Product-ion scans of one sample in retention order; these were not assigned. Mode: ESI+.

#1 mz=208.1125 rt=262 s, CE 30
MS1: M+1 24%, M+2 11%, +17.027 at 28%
61.976   71; 94.081   72; 149.061   160; 208.113   999

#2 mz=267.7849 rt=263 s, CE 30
141.956   278; 143.094   618; 199.233   294; 202.108   999; 203.113   337; 214.017   338

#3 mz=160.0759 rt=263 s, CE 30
43.052   16; 55.935   66; 114.971   102; 115.972   18; 135.946   23; 137.987   19; 160.076   999

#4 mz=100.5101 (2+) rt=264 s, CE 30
52.787   61; 54.403   62; 59.060   999; 60.045   105; 62.792   65; 79.018   237; 149.140   61

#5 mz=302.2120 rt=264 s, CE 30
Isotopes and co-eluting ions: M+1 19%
102.091   56; 116.050   51; 263.981   97; 302.212   999

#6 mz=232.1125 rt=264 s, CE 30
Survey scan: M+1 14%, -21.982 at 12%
70.340   33; 83.801   33; 232.113   999

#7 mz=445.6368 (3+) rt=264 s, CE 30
149.097   542; 151.516   471; 166.108   520; 202.109   879; 309.398   481; 334.729   999; 335.004   504; 485.288   779; 1095.059   575; 1142.490   534

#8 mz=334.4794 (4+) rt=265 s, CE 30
143.094   386; 145.050   98; 150.056   47; 162.077   76; 182.045   50; 184.134   178; 184.171   48; 193.139   447; 193.641   157; 202.108   999; 203.111   118; 227.139   95; 228.123   65; 234.178   129; 245.149   145; 284.187   191; 284.519   71; 284.685   133; 285.184   164; 302.160   46; 302.196   288; 303.200   63; 317.881   93; 324.217   108; 345.239   110; 384.734   82; 402.212   52; 434.780   53; 485.286   163; 585.380   82; 586.380   52

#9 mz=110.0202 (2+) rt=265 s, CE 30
68.993   37; 77.999   450; 78.500   21; 86.007   40; 87.004   999; 87.506   54; 88.004   76; 89.507   518; 90.008   41; 96.009   22; 97.010   22; 97.515   21; 98.014   32; 98.512   562; 99.013   46; 99.512   78; 107.020   20; 110.020   435; 113.964   264; 118.528   36; 131.974   152; 154.990   88

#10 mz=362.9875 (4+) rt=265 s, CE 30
202.108   999; 602.942   540; 648.944   511; 722.402   574; 750.646   605; 910.730   588; 1320.559   606

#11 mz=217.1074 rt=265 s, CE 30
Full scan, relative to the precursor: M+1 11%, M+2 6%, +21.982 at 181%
87.928   129; 111.044   480; 155.071   999; 173.082   512; 217.106   596

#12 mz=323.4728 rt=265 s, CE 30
58.065   376; 81.070   499; 102.092   528; 123.117   595; 143.094   881; 161.097   338; 201.061   278; 202.108   999; 231.975   275

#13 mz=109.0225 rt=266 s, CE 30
42.034   180; 77.001   34; 77.999   351; 86.006   89; 87.004   999; 96.009   46

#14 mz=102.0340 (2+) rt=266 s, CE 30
56.965   213; 58.505   80; 59.060   96; 60.045   31; 61.008   38; 67.510   137; 70.013   350; 76.515   32; 79.018   999; 79.520   29; 81.521   89; 85.029   32; 88.023   275; 90.526   228; 99.531   55; 102.034   34; 111.039   21

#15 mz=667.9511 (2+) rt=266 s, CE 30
166.159   313; 184.170   999; 202.108   752; 284.185   457; 285.184   319; 302.198   355; 324.221   125; 325.723   269; 334.730   262; 359.028   197; 367.261   202; 375.768   373; 376.270   290; 385.272   752; 426.274   141; 467.348   211; 476.316   601; 476.821   278; 485.289   505; 517.357   719; 517.857   421; 518.352   123; 567.365   274; 568.365   149; 585.376   170; 617.905   215; 667.949   609; 750.538   143; 768.464   341; 769.468   143; 850.540   135; 868.552   697; 869.557   295; 951.620   124; 1151.744   439; 1152.739   315

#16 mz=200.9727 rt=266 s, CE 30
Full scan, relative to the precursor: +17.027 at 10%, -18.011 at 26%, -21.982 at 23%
114.972   999

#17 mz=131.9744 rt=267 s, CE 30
42.034   50; 43.925   24; 69.070   26; 86.097   999; 88.004   171; 89.002   47; 89.940   28; 97.010   59; 111.021   67

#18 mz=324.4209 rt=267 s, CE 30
202.108   999; 230.925   378

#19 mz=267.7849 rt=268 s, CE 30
143.095   760; 159.585   457; 193.140   740; 202.108   999

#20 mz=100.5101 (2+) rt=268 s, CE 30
52.097   77; 54.132   80; 59.060   999; 59.468   68; 59.933   64; 60.045   186; 66.629   68; 70.013   86; 79.018   287; 88.023   87; 90.526   93; 115.392   63; 124.962   68; 127.553   79; 186.422   81

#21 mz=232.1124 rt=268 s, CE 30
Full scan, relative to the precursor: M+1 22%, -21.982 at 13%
144.179   42; 148.939   42; 232.112   999

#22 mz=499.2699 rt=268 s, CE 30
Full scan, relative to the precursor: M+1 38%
78.049   745; 105.970   811; 304.124   999; 423.792   826

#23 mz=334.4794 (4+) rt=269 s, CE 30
143.094   335; 145.050   153; 165.107   66; 171.126   92; 184.134   177; 184.169   88; 193.139   491; 193.641   127; 202.108   999; 203.111   84; 234.178   83; 245.073   51; 245.150   161; 268.914   53; 284.187   172; 284.685   259; 285.185   153; 302.195   272; 303.200   79; 317.880   59; 324.218   92; 345.239   148; 346.238   57; 359.081   54; 384.736   51; 485.289   154; 486.292   60; 563.240   57; 585.376   75; 607.408   50

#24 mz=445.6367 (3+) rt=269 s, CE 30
165.475   354; 167.063   341; 174.635   380; 202.108   942; 334.729   999; 745.308   373

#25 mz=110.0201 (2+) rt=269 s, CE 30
68.993   36; 77.999   453; 78.500   25; 86.007   42; 87.004   999; 87.505   53; 88.004   76; 89.507   519; 90.008   36; 96.009   22; 98.014   28; 98.512   568; 99.014   44; 99.512   82; 110.020   439; 113.964   261; 118.528   38; 131.974   159; 154.991   88

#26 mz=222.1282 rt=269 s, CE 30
58.065   63; 107.051   35; 119.050   36; 163.040   63; 177.128   529; 178.128   55; 222.129   999

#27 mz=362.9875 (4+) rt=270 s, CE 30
202.109   999; 273.739   665

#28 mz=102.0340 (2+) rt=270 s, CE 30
49.499   27; 56.965   208; 58.505   80; 59.060   116; 60.045   39; 61.007   25; 67.510   124; 70.013   345; 76.515   23; 79.018   999; 79.520   37; 81.521   88; 85.029   35; 88.023   206; 90.526   309; 99.531   74; 102.034   47

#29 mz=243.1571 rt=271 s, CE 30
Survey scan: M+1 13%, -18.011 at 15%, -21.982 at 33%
59.099   112; 60.653   101; 62.253   103; 63.236   92; 65.979   100; 81.378   100; 82.359   110; 106.327   97; 127.574   118; 134.553   89; 155.428   110; 201.633   98; 243.157   999

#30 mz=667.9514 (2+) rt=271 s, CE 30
147.589   566; 173.075   623; 184.171   716; 202.107   984; 205.427   559; 361.387   551; 385.275   635; 460.672   592; 476.318   701; 517.352   999; 517.854   806; 568.354   727; 864.953   603; 868.564   598; 1016.586   698; 1022.091   577; 1115.900   700

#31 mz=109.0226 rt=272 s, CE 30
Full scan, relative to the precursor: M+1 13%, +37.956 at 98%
42.034   177; 77.001   36; 77.999   347; 86.007   106; 87.004   999; 96.009   40

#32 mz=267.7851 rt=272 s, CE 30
143.094   347; 193.140   999; 202.108   850

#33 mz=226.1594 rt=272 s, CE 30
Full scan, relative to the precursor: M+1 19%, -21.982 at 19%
113.011   64; 166.059   94; 166.126   70; 205.081   78; 226.160   999

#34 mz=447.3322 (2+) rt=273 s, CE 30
140.144   999; 194.727   148; 211.955   141

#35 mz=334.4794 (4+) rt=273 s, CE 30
143.094   472; 145.050   130; 164.611   84; 165.109   77; 179.033   57; 182.043   79; 184.134   197; 193.139   608; 193.641   99; 202.108   999; 203.113   104; 206.145   67; 227.139   63; 233.881   70; 234.178   119; 245.150   218; 284.187   279; 284.684   240; 285.187   262; 302.197   396; 303.201   98; 317.882   89; 324.218   156; 327.230   68; 345.238   105; 384.737   57; 485.285   94; 486.292   73; 585.378   84

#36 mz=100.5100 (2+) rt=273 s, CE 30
48.101   67; 51.132   70; 59.060   999; 60.045   95; 63.858   72; 70.013   93; 79.018   319; 88.023   86; 89.102   66; 178.614   71

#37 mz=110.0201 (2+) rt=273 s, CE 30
68.993   29; 77.999   444; 78.500   22; 86.007   32; 87.004   999; 87.505   56; 88.004   72; 89.507   513; 90.008   32; 96.010   25; 97.515   24; 98.014   26; 98.512   550; 99.013   45; 99.512   76; 110.020   424; 113.964   254; 118.528   31; 131.974   147; 154.990   82

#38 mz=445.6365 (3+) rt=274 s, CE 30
159.185   403; 186.013   427; 202.108   999; 278.466   404; 284.186   719; 334.730   856; 335.466   412; 365.284   480; 1069.025   555

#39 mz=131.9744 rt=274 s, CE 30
42.034   39; 44.050   34; 61.017   23; 78.999   44; 85.048   37; 86.097   999; 87.100   30; 88.004   170; 89.002   35; 97.010   47; 111.021   95; 112.019   31

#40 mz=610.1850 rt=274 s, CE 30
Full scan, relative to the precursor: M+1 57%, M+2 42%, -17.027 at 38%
73.047   374; 91.058   299; 105.993   246; 215.861   247; 221.085   437; 281.051   290; 285.012   837; 299.062   372; 300.064   244; 355.071   999; 559.765   288

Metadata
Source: Staphylococcus xylosus
Instrument: Thermo Orbitrap Exploris 120
Run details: strain: isolate E63; treatment: psychrophilic isolate inoculated, 6.5 C for 10 days; group: psychrophile; material: sterilized milk culture; method: positive ion mode; chromatography: Reversed phase; ACQUITY UPLC HSS T3 (150 x 2.1mm,1.8um)
Project: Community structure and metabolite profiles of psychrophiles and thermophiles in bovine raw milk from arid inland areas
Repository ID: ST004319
